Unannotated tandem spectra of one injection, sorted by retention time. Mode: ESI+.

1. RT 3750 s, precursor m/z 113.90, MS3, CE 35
1. MZ=95.933|INT=100

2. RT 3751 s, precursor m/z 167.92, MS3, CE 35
1. MZ=109.892|INT=100
2. MZ=121.964|INT=8
3. MZ=124.959|INT=19
4. MZ=125.909|INT=90
5. MZ=137.971|INT=22
6. MZ=140.088|INT=10
7. MZ=149.899|INT=66

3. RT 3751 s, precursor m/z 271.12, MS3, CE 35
1. MZ=98.960|INT=11
2. MZ=154.874|INT=16
3. MZ=160.973|INT=21
4. MZ=171.163|INT=25
5. MZ=172.877|INT=31
6. MZ=189.086|INT=20
7. MZ=193.303|INT=10
8. MZ=227.133|INT=29
9. MZ=235.141|INT=22
10. MZ=253.114|INT=100

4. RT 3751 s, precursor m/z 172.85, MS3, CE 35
1. MZ=59.000|INT=100
2. MZ=116.959|INT=81

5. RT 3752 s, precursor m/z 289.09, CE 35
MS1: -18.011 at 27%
1. MZ=126.974|INT=73
2. MZ=145.057|INT=7
3. MZ=171.012|INT=6
4. MZ=187.013|INT=6
5. MZ=199.049|INT=9
6. MZ=200.104|INT=13
7. MZ=203.801|INT=12
8. MZ=211.106|INT=5
9. MZ=222.833|INT=25
10. MZ=235.116|INT=4
11. MZ=243.231|INT=15
12. MZ=248.078|INT=6
13. MZ=253.098|INT=31
14. MZ=260.091|INT=6
15. MZ=271.060|INT=100
16. MZ=280.071|INT=35

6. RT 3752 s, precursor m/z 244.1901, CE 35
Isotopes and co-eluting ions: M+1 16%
1. MZ=226.079|INT=100

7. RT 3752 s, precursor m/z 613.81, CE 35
1. MZ=292.996|INT=23
2. MZ=370.662|INT=26
3. MZ=433.129|INT=17
4. MZ=455.382|INT=14
5. MZ=523.061|INT=34
6. MZ=578.545|INT=51
7. MZ=583.429|INT=90
8. MZ=590.943|INT=61
9. MZ=595.516|INT=100

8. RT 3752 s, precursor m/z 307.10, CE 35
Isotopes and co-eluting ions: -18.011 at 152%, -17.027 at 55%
1. MZ=127.000|INT=8
2. MZ=145.038|INT=43
3. MZ=223.212|INT=5
4. MZ=247.149|INT=5
5. MZ=252.999|INT=7
6. MZ=257.094|INT=7
7. MZ=261.216|INT=13
8. MZ=265.030|INT=8
9. MZ=271.140|INT=22
10. MZ=278.762|INT=5
11. MZ=289.044|INT=100
12. MZ=290.132|INT=8
13. MZ=297.922|INT=4

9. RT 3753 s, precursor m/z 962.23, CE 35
1. MZ=402.255|INT=67
2. MZ=550.678|INT=41
3. MZ=643.503|INT=52
4. MZ=649.007|INT=19
5. MZ=729.940|INT=100
6. MZ=769.376|INT=15
7. MZ=900.574|INT=27
8. MZ=934.330|INT=69
9. MZ=944.622|INT=19

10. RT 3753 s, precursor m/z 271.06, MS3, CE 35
1. MZ=126.797|INT=8
2. MZ=144.971|INT=6
3. MZ=169.225|INT=16
4. MZ=185.092|INT=17
5. MZ=193.063|INT=39
6. MZ=197.075|INT=9
7. MZ=211.041|INT=29
8. MZ=213.370|INT=44
9. MZ=223.489|INT=28
10. MZ=224.891|INT=20
11. MZ=229.214|INT=20
12. MZ=235.066|INT=37
13. MZ=243.241|INT=18
14. MZ=252.967|INT=100
15. MZ=269.209|INT=26

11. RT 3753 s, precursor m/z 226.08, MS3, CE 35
1. MZ=208.160|INT=100

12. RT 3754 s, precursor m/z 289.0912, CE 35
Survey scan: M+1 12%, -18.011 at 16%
1. MZ=126.991|INT=56
2. MZ=185.037|INT=5
3. MZ=192.946|INT=5
4. MZ=199.075|INT=17
5. MZ=200.042|INT=14
6. MZ=202.213|INT=11
7. MZ=207.773|INT=15
8. MZ=222.978|INT=6
9. MZ=229.158|INT=5
10. MZ=235.160|INT=8
11. MZ=240.949|INT=12
12. MZ=242.891|INT=22
13. MZ=244.159|INT=12
14. MZ=246.954|INT=7
15. MZ=253.099|INT=32
16. MZ=261.277|INT=7
17. MZ=271.092|INT=100
18. MZ=280.030|INT=38

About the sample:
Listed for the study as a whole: food metagenome, blank sample
MS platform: LTQ-FT (Thermo Fisher Scientific)
This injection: food: Honey; organism: food metagenome
Dataset: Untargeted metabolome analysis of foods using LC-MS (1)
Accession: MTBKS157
